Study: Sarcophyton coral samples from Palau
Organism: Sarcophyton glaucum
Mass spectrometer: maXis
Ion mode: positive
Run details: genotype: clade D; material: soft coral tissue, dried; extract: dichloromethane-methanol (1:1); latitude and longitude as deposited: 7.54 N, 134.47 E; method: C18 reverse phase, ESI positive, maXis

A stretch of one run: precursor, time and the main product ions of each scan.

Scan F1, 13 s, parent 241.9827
mz_array = { 108.9323, 126.9452, 134.9722, 137.0446, 138.9466, 144.9577, 150.0537, 154.9435, 162.9702, 163.9715, 164.9688, 172.9553, 182.9411, 184.0627, 186.0787, 190.9681, 191.9697, 192.9662, 200.9535, 218.9653, 219.9653, 230.0717 };
intensity_array = { 23.2, 23.9, 12.1, 23.5, 20.2, 24.3, 19.9, 23.4, 43.4, 13.5, 15.1, 17.3, 27.6, 21.2, 100.0, 51.5, 14.3, 11.6, 32.4, 59.8, 14.5, 32.1 };

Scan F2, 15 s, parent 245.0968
mz_array = { 109.9785, 127.9913, 136.0364, 137.0446, 138.0504, 150.0539, 151.0609, 153.0414, 155.0575, 163.0630, 166.0512, 168.0658, 183.0550, 184.0629, 185.0694, 186.0787, 187.0819, 198.9059, 199.0870, 209.0732, 230.0719, 245.0969 };
intensity_array = { 5.1, 5.9, 5.0, 31.2, 5.6, 20.4, 10.6, 5.9, 7.5, 7.9, 4.7, 8.1, 5.3, 25.3, 6.5, 100.0, 8.3, 5.6, 6.8, 12.9, 29.8, 48.7 };

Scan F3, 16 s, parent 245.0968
mz_array = { 110.0297, 136.0362, 137.0444, 138.0517, 149.0455, 150.0540, 151.0624, 153.0409, 155.0569, 163.0638, 166.0517, 168.0660, 183.0546, 184.0630, 185.0699, 186.0786, 187.0815, 199.0532, 199.0867, 209.0733, 230.0721, 245.0965 };
intensity_array = { 4.0, 4.1, 35.1, 8.3, 4.1, 19.2, 9.1, 5.4, 6.2, 7.7, 4.1, 6.6, 6.3, 27.9, 6.6, 100.0, 7.3, 4.7, 6.9, 10.9, 30.1, 46.1 };

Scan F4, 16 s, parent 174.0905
mz_array = { 81.9798, 82.0294, 83.0390, 84.0472, 84.9955, 87.0357, 90.8705, 92.8687, 93.0259, 98.0654, 100.0422, 100.0815, 102.0598, 114.0619, 117.0261, 127.0347, 128.0801, 129.0838, 131.9031, 142.0598, 156.0745, 174.0904 };
intensity_array = { 2.7, 5.1, 9.6, 2.7, 1.9, 3.3, 13.8, 3.6, 1.8, 18.2, 1.9, 3.0, 2.3, 20.3, 2.6, 7.6, 15.0, 1.8, 3.1, 8.4, 2.1, 100.0 };

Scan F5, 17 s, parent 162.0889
mz_array = { 58.0272, 70.9778, 79.0197, 84.0461, 86.0255, 96.0491, 97.0558, 101.0281, 102.0318, 102.0608, 103.0072, 114.0606, 115.0306, 116.0788, 117.0414, 119.9597, 121.0561, 130.0564, 143.0444, 144.0547, 147.0414, 162.0891 };
intensity_array = { 1.8, 1.0, 1.3, 1.0, 1.8, 1.2, 1.0, 2.5, 1.8, 12.7, 5.5, 1.2, 1.4, 5.0, 1.9, 0.9, 1.0, 1.2, 1.0, 1.5, 1.1, 100.0 };

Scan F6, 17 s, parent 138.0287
mz_array = { 64.9895, 65.0019, 77.9991, 79.0066, 80.0143, 92.0173, 93.0247, 94.0328, 95.0354, 96.0122, 97.0163, 97.0449, 110.0307, 111.0322, 119.0082, 120.0148, 125.0189, 136.0150, 138.0287 };
intensity_array = { 1.1, 5.5, 15.4, 11.3, 2.5, 42.2, 15.0, 50.2, 4.3, 8.4, 1.3, 1.1, 22.5, 1.5, 2.9, 1.1, 3.5, 2.0, 100.0 };

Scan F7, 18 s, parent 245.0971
mz_array = { 137.0442, 138.0294, 138.0514, 149.0464, 150.0527, 151.0607, 155.0339, 155.0564, 163.0638, 166.0511, 168.0667, 169.0509, 183.0561, 184.0622, 185.0692, 186.0788, 187.0828, 199.0521, 199.0882, 209.0721, 230.0732, 245.0969 };
intensity_array = { 31.5, 4.2, 3.8, 6.2, 20.0, 10.2, 4.7, 9.6, 4.3, 6.9, 6.3, 5.5, 8.2, 26.8, 8.8, 100.0, 7.4, 6.5, 4.2, 7.9, 30.7, 41.7 };

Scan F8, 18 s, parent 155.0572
mz_array = { 68.0134, 95.0284, 109.0460, 110.0538, 111.0582, 137.0449, 155.0575 };
intensity_array = { 3.8, 23.5, 100.0, 70.5, 6.4, 12.8, 45.3 };

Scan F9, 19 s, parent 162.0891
mz_array = { 58.0308, 68.9968, 72.0089, 84.9945, 91.0199, 102.0603, 103.0071, 103.0245, 105.0396, 114.0609, 115.0243, 116.0273, 116.0761, 117.0395, 118.0394, 127.0262, 128.0224, 143.0490, 144.0546, 145.0567, 155.0356, 162.0887 };
intensity_array = { 3.7, 2.2, 3.0, 3.9, 7.4, 20.7, 3.0, 3.6, 3.5, 4.0, 6.0, 2.4, 5.1, 9.7, 2.7, 3.1, 2.2, 13.9, 52.4, 4.6, 5.3, 100.0 };

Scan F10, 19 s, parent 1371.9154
mz_array = { 86.0622, 101.0389, 120.0519, 129.0767, 171.1266, 172.1316, 199.1227, 213.0687, 412.1776, 1305.5551, 1305.8484, 1306.1785, 1334.5663, 1362.6223, 1365.5839, 1365.8905, 1366.2438, 1366.5796, 1366.7344, 1366.9237, 1367.5643, 1371.9159 };
intensity_array = { 5.9, 4.1, 4.2, 4.7, 24.0, 5.6, 5.5, 3.7, 3.5, 4.3, 6.6, 3.6, 3.8, 4.1, 4.4, 5.4, 7.0, 3.7, 3.5, 6.9, 4.3, 100.0 };

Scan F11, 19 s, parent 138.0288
mz_array = { 65.0016, 65.9877, 66.0078, 67.0184, 77.0047, 77.9999, 79.0076, 92.0169, 93.0235, 94.0327, 95.0353, 96.0135, 104.9894, 105.9952, 110.0306, 111.0317, 120.0171, 125.0182, 136.0137, 138.0287 };
intensity_array = { 7.0, 1.3, 1.5, 3.6, 1.7, 7.5, 7.1, 34.9, 20.7, 51.2, 2.0, 8.3, 1.5, 1.2, 14.1, 2.0, 1.2, 2.4, 5.6, 100.0 };

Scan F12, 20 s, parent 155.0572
mz_array = { 68.0126, 95.0284, 109.0462, 110.0534, 111.0600, 137.0449, 155.0570 };
intensity_array = { 5.7, 22.9, 100.0, 56.2, 5.6, 11.4, 41.6 };

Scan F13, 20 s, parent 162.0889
mz_array = { 60.0430, 91.0225, 102.0608, 103.0104, 115.0231, 116.0797, 117.0291, 121.0344, 122.0470, 130.0452, 134.0282, 144.0346, 145.0372, 160.0734, 162.0892 };
intensity_array = { 2.5, 3.8, 24.1, 2.8, 2.6, 3.3, 3.5, 2.8, 2.9, 2.7, 2.6, 2.7, 2.7, 6.6, 100.0 };

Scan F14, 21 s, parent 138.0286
mz_array = { 65.0019, 65.9958, 77.9990, 79.0087, 92.0165, 93.0241, 94.0331, 95.0369, 96.0122, 110.0304, 110.9500, 111.0331, 121.0586, 123.0267, 125.0204, 135.0295, 136.0100, 138.0287 };
intensity_array = { 6.3, 2.0, 9.2, 3.7, 33.0, 18.2, 52.5, 2.8, 6.2, 14.6, 1.5, 2.5, 1.6, 1.5, 2.4, 1.4, 4.3, 100.0 };

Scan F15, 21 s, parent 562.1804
mz_array = { 162.0317, 164.0472, 165.0508, 172.0181, 175.0174, 176.0485, 177.0557, 178.0282, 190.0289, 194.0607, 217.0418, 325.1075, 326.1127, 339.0882, 352.0723, 353.1039, 354.1051, 380.1166, 381.0992, 382.1030, 383.1028, 562.1816 };
intensity_array = { 28.3, 64.7, 5.7, 7.0, 5.1, 36.4, 23.4, 3.7, 10.5, 5.3, 4.6, 44.9, 6.5, 6.7, 10.8, 23.5, 8.0, 8.4, 100.0, 28.2, 4.2, 6.4 };

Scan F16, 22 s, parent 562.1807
mz_array = { 162.0319, 164.0473, 165.0503, 172.0156, 175.0167, 176.0481, 177.0556, 178.0616, 190.0284, 204.0464, 325.1072, 326.1104, 339.0902, 352.0735, 353.1031, 354.1073, 380.1149, 381.1002, 382.1033, 383.1024, 530.1555, 562.1836 };
intensity_array = { 19.6, 67.4, 7.8, 4.9, 5.7, 37.6, 23.5, 4.8, 11.4, 4.9, 37.1, 9.0, 6.0, 11.5, 25.6, 8.3, 9.0, 100.0, 24.6, 4.9, 6.1, 7.7 };

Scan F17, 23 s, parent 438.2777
mz_array = { 125.0321, 131.0583, 135.0539, 149.0335, 149.0704, 153.0676, 159.0915, 173.0755, 177.0674, 179.0851, 279.1098, 361.1924, 373.1578, 375.1714, 390.2163, 392.2309, 405.1810, 406.2487, 407.1990, 421.1740, 436.2626, 438.2782 };
intensity_array = { 7.0, 5.5, 8.4, 5.4, 7.1, 7.6, 5.4, 6.4, 6.8, 5.6, 5.9, 6.6, 10.0, 5.5, 7.7, 8.4, 7.6, 8.6, 14.8, 8.5, 25.7, 100.0 };

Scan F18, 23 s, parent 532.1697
mz_array = { 146.0342, 148.0256, 155.0573, 162.0318, 163.0367, 164.0472, 165.0501, 175.0182, 176.0485, 177.0545, 190.0285, 219.0567, 324.0769, 325.1075, 326.1104, 341.1045, 352.0734, 353.1034, 354.1058, 381.0992, 382.1030, 532.1658 };
intensity_array = { 6.9, 4.6, 2.5, 32.6, 3.6, 100.0, 8.9, 3.5, 23.2, 11.5, 7.6, 3.3, 2.6, 22.8, 3.2, 5.7, 6.2, 12.3, 3.4, 30.5, 7.7, 6.9 };

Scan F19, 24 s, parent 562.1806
mz_array = { 155.0577, 162.0313, 163.0373, 164.0477, 165.0517, 172.0158, 175.0169, 176.0481, 177.0551, 178.0631, 190.0279, 192.0457, 194.0627, 325.1094, 326.1138, 352.0729, 353.1068, 380.1192, 381.0992, 382.1043, 383.1049, 562.1805 };
intensity_array = { 6.3, 24.4, 7.5, 83.1, 6.7, 4.5, 9.4, 30.6, 22.4, 5.5, 11.3, 6.2, 4.9, 53.1, 6.8, 8.4, 19.4, 4.7, 100.0, 20.2, 5.0, 5.9 };

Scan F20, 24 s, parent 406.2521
mz_array = { 95.0542, 135.0549, 145.0761, 149.0708, 157.0760, 161.0730, 163.0506, 169.0769, 173.0764, 175.0532, 177.0686, 185.1106, 195.0977, 197.1117, 227.0894, 347.1740, 361.1943, 387.1723, 388.2395, 389.1889, 404.2357, 406.2522 };
intensity_array = { 24.4, 30.5, 33.2, 27.0, 35.5, 28.1, 28.1, 45.4, 24.9, 42.1, 30.5, 26.4, 26.7, 22.4, 22.8, 22.4, 23.1, 27.0, 29.9, 42.9, 57.5, 100.0 };

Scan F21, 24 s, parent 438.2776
mz_array = { 95.0155, 105.0407, 107.0546, 109.0357, 135.0533, 149.0711, 151.0500, 153.0678, 177.0684, 347.1770, 377.1852, 390.2208, 392.2367, 403.1603, 405.1849, 407.1983, 419.1603, 419.1908, 421.1764, 422.1802, 436.2605, 438.2802 };
intensity_array = { 15.3, 16.0, 15.2, 18.4, 26.8, 22.7, 15.0, 15.4, 18.1, 15.4, 18.1, 15.6, 21.8, 23.4, 37.8, 28.3, 25.6, 15.7, 30.5, 16.3, 100.0, 98.6 };

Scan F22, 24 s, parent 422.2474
mz_array = { 95.0180, 105.0385, 131.0564, 133.0734, 135.0536, 145.0741, 147.0894, 149.0337, 149.0717, 157.0778, 159.0602, 161.0717, 163.0512, 175.0892, 187.0888, 374.2214, 391.1938, 403.1605, 405.1768, 406.1948, 420.2332, 422.2460 };
intensity_array = { 22.0, 22.0, 18.5, 18.6, 25.3, 17.5, 18.1, 24.0, 17.3, 17.5, 18.3, 22.8, 29.1, 17.7, 17.5, 33.9, 23.3, 33.3, 49.7, 21.5, 52.6, 100.0 };

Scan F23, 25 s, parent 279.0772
mz_array = { 92.0173, 93.0230, 95.0287, 107.0306, 108.0142, 109.0177, 110.0316, 122.0432, 123.0514, 124.0590, 125.0438, 125.0618, 155.9871, 156.9901, 186.0122, 187.0152, 204.0244, 205.0274, 206.0215, 213.0946, 214.0975, 279.0780 };
intensity_array = { 28.3, 2.6, 5.5, 2.6, 58.5, 2.7, 3.3, 8.8, 3.6, 100.0, 3.1, 7.4, 54.1, 2.4, 35.5, 2.1, 56.6, 3.1, 3.4, 21.6, 2.2, 16.2 };

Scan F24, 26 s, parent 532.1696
mz_array = { 146.0358, 148.0281, 151.0386, 155.0576, 162.0310, 163.0364, 164.0473, 165.0515, 172.0161, 175.0161, 176.0487, 177.0554, 190.0302, 231.0595, 325.1075, 326.1090, 341.1015, 352.0716, 353.1035, 381.1008, 382.1024, 532.1702 };
intensity_array = { 10.5, 3.3, 3.4, 4.6, 30.4, 5.2, 100.0, 9.9, 4.2, 3.7, 15.4, 8.7, 6.8, 3.0, 20.7, 7.7, 4.7, 5.3, 10.4, 28.4, 7.8, 9.8 };

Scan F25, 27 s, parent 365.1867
mz_array = { 91.0211, 93.0375, 95.0171, 105.0394, 107.0547, 109.0344, 119.0564, 121.0364, 131.0579, 133.0747, 135.0528, 145.0759, 147.0553, 147.0915, 149.0719, 151.0506, 155.0602, 157.0773, 161.0728, 171.0585, 173.0730, 199.0921 };
intensity_array = { 47.6, 54.8, 43.7, 61.6, 67.2, 42.5, 75.0, 63.5, 66.9, 75.6, 100.0, 89.5, 68.9, 44.3, 66.6, 47.9, 44.1, 40.1, 67.1, 49.0, 64.6, 43.9 };

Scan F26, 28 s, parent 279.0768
mz_array = { 80.0159, 81.0366, 92.0169, 93.0261, 95.0289, 108.0141, 109.0185, 119.0574, 122.0426, 123.0512, 124.0590, 125.0595, 132.0179, 133.0747, 137.0305, 145.0760, 155.9872, 186.0113, 204.0246, 205.0264, 213.0937, 279.0769 };
intensity_array = { 3.6, 3.9, 28.7, 3.7, 6.2, 63.4, 2.5, 4.2, 9.6, 5.0, 100.0, 5.5, 3.6, 2.8, 2.4, 2.4, 39.8, 29.1, 49.4, 4.1, 15.7, 10.1 };

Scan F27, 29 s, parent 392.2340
mz_array = { 95.0166, 105.0399, 107.0553, 119.0565, 131.0589, 133.0750, 135.0533, 145.0766, 147.0566, 149.0707, 155.0623, 157.0775, 159.0565, 161.0728, 163.0868, 169.0776, 171.0951, 175.0549, 249.1311, 375.1657, 390.1864, 390.2524 };
intensity_array = { 39.8, 40.0, 67.7, 63.5, 74.5, 67.2, 76.0, 46.9, 44.0, 70.9, 45.7, 48.8, 37.7, 54.8, 37.7, 41.2, 43.2, 41.3, 54.4, 68.8, 100.0, 53.4 };

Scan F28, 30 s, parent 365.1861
mz_array = { 95.0174, 105.0396, 107.0560, 109.0348, 119.0577, 121.0361, 123.0521, 131.0576, 133.0741, 135.0535, 145.0761, 147.0547, 149.0706, 151.0514, 157.0762, 159.0575, 161.0713, 171.0952, 173.0732, 175.0885, 183.0950, 365.1838 };
intensity_array = { 52.7, 56.2, 49.9, 52.2, 64.4, 51.1, 67.3, 47.8, 70.9, 100.0, 63.9, 69.9, 56.4, 39.9, 52.3, 47.4, 77.0, 38.5, 58.5, 41.6, 43.1, 55.4 };

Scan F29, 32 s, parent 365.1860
mz_array = { 91.0212, 93.0382, 105.0390, 107.0537, 119.0571, 121.0357, 123.0527, 131.0588, 135.0537, 143.0588, 145.0765, 147.0540, 149.0712, 157.0753, 159.0569, 161.0718, 165.0672, 169.0783, 173.0750, 175.0890, 183.0924, 365.1864 };
intensity_array = { 50.1, 60.7, 97.8, 50.8, 83.9, 55.9, 57.1, 64.1, 100.0, 56.0, 99.4, 63.9, 59.4, 64.4, 69.1, 76.2, 47.8, 50.0, 49.6, 49.0, 45.3, 54.6 };

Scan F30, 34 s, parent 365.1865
mz_array = { 95.0179, 105.0389, 107.0551, 109.0350, 119.0564, 131.0587, 133.0742, 135.0539, 143.0603, 145.0758, 147.0558, 149.0701, 157.0780, 159.0567, 161.0726, 163.0507, 165.0670, 173.0737, 175.0524, 175.0896, 177.0679, 189.0716 };
intensity_array = { 66.0, 67.4, 52.6, 58.6, 74.5, 62.5, 66.5, 100.0, 71.7, 53.0, 63.3, 88.5, 55.7, 59.3, 88.6, 56.2, 56.8, 55.7, 57.9, 65.8, 55.7, 64.4 };

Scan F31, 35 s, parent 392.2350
mz_array = { 105.0397, 107.0555, 119.0567, 131.0579, 133.0737, 143.0592, 145.0769, 147.0556, 149.0700, 157.0764, 163.0507, 171.0937, 175.0530, 251.1104, 319.1400, 346.1909, 347.1941, 360.2105, 361.1522, 375.1686, 390.1896, 390.2530 };
intensity_array = { 23.9, 26.6, 29.7, 23.2, 23.9, 19.5, 19.7, 40.7, 22.4, 20.9, 27.5, 19.0, 34.1, 75.7, 29.6, 100.0, 20.8, 19.5, 19.9, 24.3, 26.8, 23.3 };

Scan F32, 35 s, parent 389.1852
mz_array = { 95.0549, 119.0574, 131.0576, 133.0737, 147.0556, 157.0782, 159.0560, 173.0723, 175.0510, 175.0903, 197.1116, 233.0970, 251.1092, 315.1436, 319.1414, 331.1382, 346.1895, 371.1749, 373.1540, 373.1910, 387.1688, 389.1843 };
intensity_array = { 6.3, 8.8, 6.9, 7.1, 8.1, 8.2, 8.3, 7.7, 6.3, 7.9, 7.5, 7.5, 7.6, 6.4, 11.9, 9.3, 20.2, 12.2, 9.0, 12.6, 26.3, 100.0 };

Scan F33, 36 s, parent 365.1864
mz_array = { 91.0221, 93.0378, 105.0395, 109.0353, 121.0357, 123.0520, 131.0592, 133.0753, 135.0548, 143.0592, 145.0745, 147.0552, 149.0706, 153.0676, 157.0763, 159.0562, 159.0933, 161.0730, 163.0515, 169.0774, 173.0744, 187.0901 };
intensity_array = { 58.3, 70.4, 62.1, 86.3, 56.7, 68.1, 89.1, 81.0, 95.6, 51.2, 80.3, 84.8, 72.8, 53.8, 100.0, 79.4, 46.6, 85.8, 52.0, 72.5, 60.9, 54.5 };

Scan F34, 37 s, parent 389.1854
mz_array = { 105.0398, 119.0562, 121.0725, 131.0586, 143.0597, 145.0754, 147.0547, 149.0347, 149.0700, 159.0549, 161.0730, 173.0746, 177.0683, 195.0970, 319.1389, 331.1440, 333.1607, 346.1930, 371.1726, 373.1884, 387.1684, 389.1838 };
intensity_array = { 5.2, 6.4, 6.9, 5.7, 7.1, 5.8, 9.0, 5.6, 6.6, 5.3, 6.4, 5.5, 5.2, 5.2, 7.0, 5.3, 5.3, 17.6, 10.5, 5.7, 29.7, 100.0 };

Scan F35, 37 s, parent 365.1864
mz_array = { 93.0381, 105.0393, 107.0557, 109.0354, 119.0575, 123.0533, 131.0589, 133.0734, 135.0534, 143.0606, 145.0748, 147.0544, 147.0914, 149.0698, 157.0771, 159.0561, 159.0936, 161.0727, 169.0773, 173.0737, 175.0908, 365.1841 };
intensity_array = { 49.8, 81.8, 53.3, 58.1, 76.1, 44.1, 70.2, 48.0, 100.0, 48.0, 52.6, 62.5, 44.8, 58.1, 67.3, 56.1, 48.1, 83.4, 45.0, 55.2, 51.0, 40.7 };

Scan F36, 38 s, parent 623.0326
mz_array = { 287.9352, 289.9310, 291.9243, 307.1392, 331.9434, 351.9511, 353.9457, 393.9631, 395.9601, 413.9707, 415.9673, 455.9828, 457.9790, 475.9895, 477.9853, 540.0032, 541.0076, 558.0153, 623.0322 };
intensity_array = { 4.4, 5.3, 3.8, 4.4, 6.9, 6.7, 3.6, 17.2, 3.6, 11.7, 11.9, 16.1, 5.9, 18.9, 30.3, 83.2, 8.4, 25.4, 100.0 };

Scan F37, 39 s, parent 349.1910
mz_array = { 105.0400, 107.0556, 109.0350, 119.0570, 121.0724, 131.0586, 133.0743, 135.0542, 143.0593, 145.0756, 147.0556, 149.0720, 157.0768, 159.0559, 159.0936, 161.0722, 163.0516, 169.0783, 173.0759, 175.0902, 185.0743, 213.1082 };
intensity_array = { 83.4, 78.2, 63.9, 100.0, 42.4, 83.4, 77.9, 75.0, 66.0, 81.9, 65.4, 64.3, 78.4, 54.7, 50.1, 80.0, 53.3, 50.0, 48.1, 45.0, 47.8, 41.5 };

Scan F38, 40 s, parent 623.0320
mz_array = { 289.9305, 290.9161, 307.1384, 331.9437, 351.9515, 353.9449, 393.9632, 395.9578, 413.9701, 415.9664, 455.9820, 457.9804, 475.9886, 477.9854, 540.0037, 541.0056, 558.0150, 623.0320 };
intensity_array = { 4.7, 3.8, 3.6, 9.5, 6.7, 3.5, 16.0, 3.6, 9.6, 10.7, 14.9, 5.3, 18.2, 28.8, 81.3, 9.3, 26.8, 100.0 };

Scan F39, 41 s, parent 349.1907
mz_array = { 105.0388, 107.0559, 109.0351, 119.0569, 123.0511, 131.0587, 133.0751, 135.0533, 143.0611, 145.0753, 147.0542, 149.0712, 157.0772, 159.0558, 159.0928, 161.0730, 169.0780, 173.0738, 177.0695, 187.0904, 191.0855, 347.1365 };
intensity_array = { 74.6, 59.3, 83.3, 100.0, 68.6, 73.6, 52.7, 66.5, 60.3, 87.9, 68.4, 89.0, 91.3, 63.0, 65.7, 95.6, 56.8, 53.4, 50.0, 48.2, 50.7, 57.0 };

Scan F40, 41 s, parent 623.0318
mz_array = { 289.9305, 290.9133, 291.9249, 331.9430, 351.9506, 353.9449, 393.9632, 413.9702, 415.9668, 455.9821, 457.9795, 475.9892, 477.9855, 540.0042, 541.0067, 558.0155, 623.0317 };
intensity_array = { 6.6, 3.5, 3.6, 9.1, 5.6, 4.2, 19.4, 10.0, 10.9, 16.2, 5.7, 16.9, 31.7, 84.0, 9.8, 27.4, 100.0 };

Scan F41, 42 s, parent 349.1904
mz_array = { 105.0389, 107.0549, 109.0348, 119.0567, 121.0368, 121.0728, 123.0521, 131.0577, 133.0744, 135.0530, 143.0599, 145.0758, 147.0554, 149.0712, 157.0768, 159.0567, 159.0938, 161.0719, 163.0520, 173.0736, 187.0892, 201.1060 };
intensity_array = { 58.9, 72.3, 55.9, 94.9, 46.8, 47.7, 61.0, 80.0, 78.1, 75.8, 83.9, 100.0, 80.8, 65.0, 78.1, 46.9, 46.3, 75.2, 47.0, 83.9, 45.7, 44.1 };

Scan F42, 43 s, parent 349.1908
mz_array = { 93.0370, 95.0164, 105.0396, 107.0560, 119.0569, 123.0536, 131.0580, 133.0746, 135.0538, 143.0591, 145.0760, 147.0555, 149.0713, 157.0777, 159.0560, 161.0710, 169.0764, 173.0727, 175.0895, 177.0682, 183.0951, 187.0906 };
intensity_array = { 53.7, 54.1, 86.4, 68.1, 77.5, 67.5, 72.4, 65.6, 89.6, 51.6, 100.0, 58.8, 89.4, 60.1, 63.6, 55.7, 57.9, 52.0, 53.9, 54.3, 52.5, 48.4 };

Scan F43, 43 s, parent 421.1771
mz_array = { 135.0535, 147.0530, 163.0508, 219.0431, 233.0982, 247.1131, 277.1279, 303.1106, 343.1760, 359.1729, 361.1931, 374.2210, 387.1700, 388.1803, 389.1836, 390.1914, 391.2002, 403.1681, 405.1806, 419.1626, 419.1975, 421.1793 };
intensity_array = { 11.8, 13.1, 13.2, 15.6, 15.0, 11.8, 16.1, 11.8, 14.7, 12.3, 12.4, 11.9, 31.9, 11.9, 100.0, 16.9, 29.3, 24.7, 27.2, 34.9, 48.4, 99.9 };

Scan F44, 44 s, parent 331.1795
mz_array = { 91.0209, 93.0379, 105.0400, 107.0549, 109.0361, 119.0569, 129.0430, 131.0580, 133.0737, 143.0605, 145.0760, 147.0566, 149.0708, 157.0769, 159.0946, 161.0716, 163.0878, 169.0785, 171.0946, 173.0738, 183.0949, 197.1126 };
intensity_array = { 45.7, 58.7, 71.6, 60.6, 50.9, 81.4, 47.1, 56.2, 75.5, 61.2, 100.0, 74.9, 90.0, 96.1, 53.2, 79.1, 50.7, 56.0, 51.6, 69.9, 67.5, 50.4 };

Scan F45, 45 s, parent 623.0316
mz_array = { 287.9360, 289.9312, 291.9263, 331.9437, 333.9387, 351.9515, 353.9446, 393.9631, 413.9696, 415.9658, 455.9825, 457.9786, 475.9895, 477.9849, 540.0040, 541.0067, 558.0138, 623.0323 };
intensity_array = { 3.5, 7.0, 4.4, 9.4, 3.7, 8.2, 4.7, 21.4, 11.7, 12.7, 18.1, 5.0, 17.9, 32.1, 89.9, 9.8, 31.1, 100.0 };

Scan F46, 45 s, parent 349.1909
mz_array = { 95.0178, 105.0392, 107.0544, 119.0569, 121.0729, 123.0521, 131.0580, 133.0741, 135.0530, 143.0596, 145.0763, 147.0554, 149.0716, 157.0769, 159.0935, 161.0724, 163.0517, 169.0773, 171.0944, 173.0748, 177.0686, 187.0910 };
intensity_array = { 46.7, 70.0, 55.3, 78.0, 59.8, 57.5, 100.0, 79.1, 75.5, 51.2, 70.9, 67.0, 70.0, 80.5, 64.2, 63.3, 45.6, 61.0, 55.9, 56.7, 54.2, 47.6 };

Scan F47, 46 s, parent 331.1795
mz_array = { 105.0389, 107.0546, 109.0345, 119.0571, 121.0617, 131.0580, 133.0737, 135.0534, 143.0607, 145.0764, 147.0562, 147.0905, 149.0703, 157.0757, 159.0568, 159.0933, 163.0519, 169.0768, 171.0936, 173.0730, 183.0945, 195.0957 };
intensity_array = { 93.9, 50.5, 64.1, 69.8, 100.0, 67.0, 89.4, 72.0, 58.9, 81.0, 56.8, 60.0, 55.3, 53.6, 60.1, 65.2, 49.4, 56.8, 67.9, 54.8, 56.4, 45.0 };

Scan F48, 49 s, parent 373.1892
mz_array = { 81.0359, 105.0400, 109.0369, 119.0565, 131.0584, 133.0744, 135.0553, 145.0762, 157.0780, 159.0566, 161.0712, 165.0911, 177.0670, 219.0827, 231.0810, 314.2002, 315.1480, 355.1839, 357.1549, 357.1935, 371.1739, 373.1886 };
intensity_array = { 4.0, 4.4, 4.9, 3.9, 3.4, 4.1, 3.4, 4.3, 3.5, 3.4, 3.2, 7.6, 4.7, 3.7, 3.0, 4.4, 3.4, 3.8, 4.0, 5.1, 20.4, 100.0 };

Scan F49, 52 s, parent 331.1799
mz_array = { 93.0384, 105.0391, 107.0559, 119.0576, 121.0730, 123.0528, 131.0579, 133.0741, 135.0534, 143.0599, 145.0751, 147.0552, 149.0707, 155.0596, 157.0769, 161.0722, 171.0960, 173.0730, 175.0897, 177.0672, 183.0962, 201.1074 };
intensity_array = { 51.1, 83.5, 48.8, 63.1, 50.1, 53.9, 86.1, 63.9, 72.6, 100.0, 89.5, 72.1, 61.0, 48.8, 83.5, 84.0, 64.9, 49.2, 73.6, 50.2, 89.0, 48.1 };

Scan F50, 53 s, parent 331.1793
mz_array = { 91.0214, 93.0385, 105.0393, 119.0560, 123.0522, 129.0424, 131.0585, 133.0737, 135.0545, 143.0589, 145.0762, 147.0919, 157.0765, 159.0933, 161.0723, 163.0522, 169.0781, 171.0947, 175.0903, 183.0942, 187.0910, 195.0966 };
intensity_array = { 50.0, 43.6, 62.7, 65.4, 45.8, 43.9, 89.0, 63.7, 71.7, 75.6, 79.7, 52.3, 77.0, 51.6, 96.8, 100.0, 61.7, 51.2, 68.8, 43.7, 44.1, 45.5 };

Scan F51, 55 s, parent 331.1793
mz_array = { 91.0217, 105.0396, 109.0350, 119.0571, 121.0719, 129.0426, 131.0588, 135.0538, 143.0599, 145.0758, 147.0562, 147.0910, 149.0717, 157.0774, 159.0568, 159.0918, 161.0722, 163.0517, 173.0731, 175.0893, 185.0744, 197.1119 };
intensity_array = { 50.8, 96.7, 53.2, 100.0, 57.4, 50.7, 64.3, 63.6, 80.6, 95.8, 64.9, 57.4, 61.1, 87.5, 60.5, 74.3, 77.4, 80.1, 54.2, 70.7, 54.7, 53.6 };

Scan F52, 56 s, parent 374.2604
mz_array = { 95.0177, 105.0391, 119.0571, 121.0726, 133.0743, 135.0531, 143.0591, 145.0745, 147.0552, 155.0620, 157.0781, 159.0931, 161.0707, 163.0518, 173.0746, 189.0698, 329.2040, 331.1416, 356.2490, 359.1718, 372.1791, 374.2601 };
intensity_array = { 7.2, 8.0, 5.7, 5.2, 5.3, 4.6, 4.6, 8.5, 5.0, 4.5, 4.3, 5.3, 5.1, 5.4, 6.3, 4.7, 5.4, 4.3, 6.5, 4.4, 6.8, 100.0 };

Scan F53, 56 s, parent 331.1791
mz_array = { 93.0381, 105.0397, 119.0564, 123.0527, 131.0585, 133.0736, 135.0542, 143.0588, 145.0753, 147.0547, 149.0721, 155.0609, 157.0768, 159.0927, 161.0718, 163.0519, 169.0781, 173.0734, 175.0888, 183.0970, 185.1120, 197.1113 };
intensity_array = { 62.9, 100.0, 56.0, 46.9, 51.6, 59.6, 64.1, 85.5, 76.3, 54.7, 60.8, 46.7, 82.3, 45.6, 74.8, 76.3, 60.3, 61.9, 59.7, 57.1, 47.1, 46.7 };

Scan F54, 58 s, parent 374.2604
mz_array = { 105.0398, 117.0417, 119.0573, 131.0590, 133.0748, 143.0595, 145.0749, 147.0557, 149.0711, 157.0771, 161.0721, 163.0503, 166.0611, 169.0782, 173.0725, 177.0684, 191.0850, 213.1088, 311.1899, 317.1615, 356.2478, 374.2604 };
intensity_array = { 3.8, 3.8, 7.4, 4.5, 5.2, 5.4, 5.0, 5.5, 4.9, 6.2, 4.5, 5.5, 5.4, 4.9, 8.0, 6.2, 6.1, 6.1, 4.4, 4.9, 6.9, 100.0 };

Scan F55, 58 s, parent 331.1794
mz_array = { 93.0375, 105.0388, 107.0556, 119.0574, 131.0591, 133.0740, 135.0530, 143.0593, 145.0757, 147.0567, 157.0760, 159.0564, 159.0933, 161.0722, 163.0517, 171.0938, 173.0744, 175.0897, 183.0956, 187.0886, 197.1122, 201.0704 };
intensity_array = { 51.4, 62.2, 64.2, 76.1, 53.9, 59.0, 62.6, 53.6, 75.2, 41.0, 73.6, 54.5, 51.1, 67.4, 100.0, 38.6, 49.4, 41.3, 59.5, 45.5, 50.1, 49.0 };

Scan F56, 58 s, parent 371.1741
mz_array = { 105.0389, 111.0504, 119.0573, 123.0532, 133.0726, 135.0542, 137.0711, 145.0756, 147.0911, 151.0499, 159.0937, 161.0717, 163.0541, 166.0621, 169.0764, 173.0739, 173.1105, 175.0902, 177.0676, 179.0838, 201.1055, 371.1732 };
intensity_array = { 13.0, 8.3, 9.9, 10.8, 11.5, 9.2, 9.7, 7.7, 8.5, 9.4, 11.5, 12.0, 8.8, 8.3, 9.6, 14.3, 7.3, 8.4, 11.7, 7.4, 7.9, 100.0 };

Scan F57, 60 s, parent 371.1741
mz_array = { 105.0390, 107.0564, 109.0356, 119.0580, 131.0577, 133.0754, 137.0702, 145.0768, 147.0531, 147.0914, 149.0717, 155.0594, 157.0747, 165.0673, 166.0644, 171.0946, 173.0720, 173.1080, 175.0900, 317.1602, 369.1609, 371.1738 };
intensity_array = { 10.6, 8.8, 7.9, 6.1, 8.1, 8.3, 6.1, 9.1, 5.5, 6.8, 8.5, 5.7, 5.6, 4.9, 5.3, 7.5, 6.8, 5.5, 8.0, 7.6, 8.2, 100.0 };

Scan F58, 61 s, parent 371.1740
mz_array = { 93.0385, 105.0409, 107.0574, 109.0354, 119.0562, 123.0547, 131.0567, 133.0732, 145.0738, 149.0708, 151.0517, 157.0774, 161.0706, 163.0525, 163.0878, 173.0732, 189.0669, 353.1606, 355.1751, 369.1609, 369.1917, 371.1728 };
intensity_array = { 9.1, 4.3, 7.0, 4.2, 5.0, 4.8, 7.2, 7.8, 8.0, 5.2, 6.3, 4.1, 6.0, 5.1, 4.9, 6.3, 6.5, 6.3, 5.2, 5.0, 4.7, 100.0 };

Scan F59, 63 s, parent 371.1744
mz_array = { 99.0136, 105.0385, 107.0560, 119.0568, 121.0752, 123.0537, 125.0678, 131.0582, 133.0742, 137.0691, 145.0749, 149.0710, 161.0712, 173.0717, 173.1111, 175.1268, 181.0794, 189.0276, 355.1813, 369.1596, 369.1971, 371.1748 };
intensity_array = { 3.4, 5.0, 4.3, 7.4, 3.9, 4.4, 3.8, 5.3, 6.1, 3.3, 5.3, 6.0, 4.2, 4.8, 5.0, 3.5, 3.5, 3.5, 4.8, 6.2, 5.3, 100.0 };

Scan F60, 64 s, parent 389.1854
mz_array = { 107.0550, 119.0560, 131.0587, 173.0729, 183.0975, 189.0675, 205.0654, 219.0829, 233.0982, 247.1168, 257.0990, 315.1446, 317.1601, 329.1606, 341.1606, 342.1637, 343.1725, 357.1562, 371.1772, 373.1892, 387.1696, 389.1856 };
intensity_array = { 3.3, 2.4, 2.7, 2.4, 2.4, 3.4, 2.1, 3.1, 3.7, 2.6, 2.4, 3.8, 6.6, 2.4, 8.3, 3.1, 3.8, 2.8, 5.2, 4.8, 19.2, 100.0 };
